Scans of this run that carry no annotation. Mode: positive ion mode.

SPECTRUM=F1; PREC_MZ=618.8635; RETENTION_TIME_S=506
M/Z, I(rel)
242.060, 100
278.081, 17
303.089, 17
243.065, 16
260.070, 14
200.012, 13
224.050, 12
302.080, 11
218.024, 10
285.078, 10
261.077, 8
214.027, 7
203.973, 7
240.066, 7
283.088, 6
182.039, 6
225.056, 6
196.056, 6
305.089, 5
215.022, 5
244.067, 5
301.094, 5
185.997, 5
199.006, 4
320.092, 4
279.083, 4
245.067, 4
284.069, 4
304.090, 3
370.182, 3
286.083, 3
267.069, 3
241.069, 3
387.194, 3
287.082, 3
240.046, 3

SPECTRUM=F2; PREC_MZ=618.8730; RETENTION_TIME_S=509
M/Z, I(rel)
242.061, 100
303.088, 29
260.071, 20
224.050, 16
243.063, 14
200.014, 14
302.082, 13
278.082, 12
285.077, 11
225.057, 10
261.078, 8
214.032, 8
240.067, 8
215.020, 7
218.024, 6
203.970, 6
267.068, 5
259.101, 5
370.178, 5
305.089, 5
304.092, 5
329.177, 4
430.199, 4
244.064, 4
283.086, 4
287.079, 4
301.092, 4
284.072, 4
199.066, 4
223.059, 3
241.086, 3
219.067, 3
245.068, 3
315.085, 3
196.055, 3
247.067, 3

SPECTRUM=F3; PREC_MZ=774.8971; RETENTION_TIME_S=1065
M/Z, I(rel)
270.243, 100
288.255, 25
440.372, 20
252.232, 18
628.511, 14
271.247, 13
458.383, 8
441.374, 7
610.499, 5

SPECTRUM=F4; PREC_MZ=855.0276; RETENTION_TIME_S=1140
M/Z, I(rel)
441.297, 100
419.314, 37
293.175, 29
442.301, 24
275.164, 11
420.318, 7
149.026, 5
167.034, 5
315.156, 4
295.177, 4
421.321, 4

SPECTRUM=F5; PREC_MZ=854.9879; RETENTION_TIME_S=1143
M/Z, I(rel)
441.297, 100
419.315, 33
293.175, 20
442.300, 17
275.164, 16
420.317, 9
294.178, 7
167.034, 5
149.025, 5
315.157, 3
276.168, 2
150.028, 2
443.306, 2

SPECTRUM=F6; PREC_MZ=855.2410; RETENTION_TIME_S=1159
M/Z, I(rel)
441.296, 100
419.314, 28
275.165, 22
442.300, 17
293.175, 13
276.167, 8
149.024, 8
420.319, 4
421.323, 2
482.326, 2
315.154, 2

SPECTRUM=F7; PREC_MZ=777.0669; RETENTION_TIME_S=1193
M/Z, I(rel)
355.070, 100
356.070, 39
429.088, 29
223.064, 25
341.016, 23
371.101, 22
281.051, 20
357.067, 16
299.060, 15
267.001, 15
285.009, 14
372.103, 14
360.030, 13
446.119, 12
297.082, 11
430.088, 11
358.064, 10
359.029, 9
287.011, 8
283.047, 7
445.116, 7
373.098, 6
282.052, 6
300.060, 6
431.088, 5
503.108, 5
266.218, 5
342.019, 4
343.013, 4
268.002, 4
302.065, 4

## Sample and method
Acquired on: maXis 4G
Run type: blank
Title: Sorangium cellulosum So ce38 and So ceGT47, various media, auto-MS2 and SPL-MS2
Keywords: myxobacteria, Sorangium cellulosum, SPL-MS2
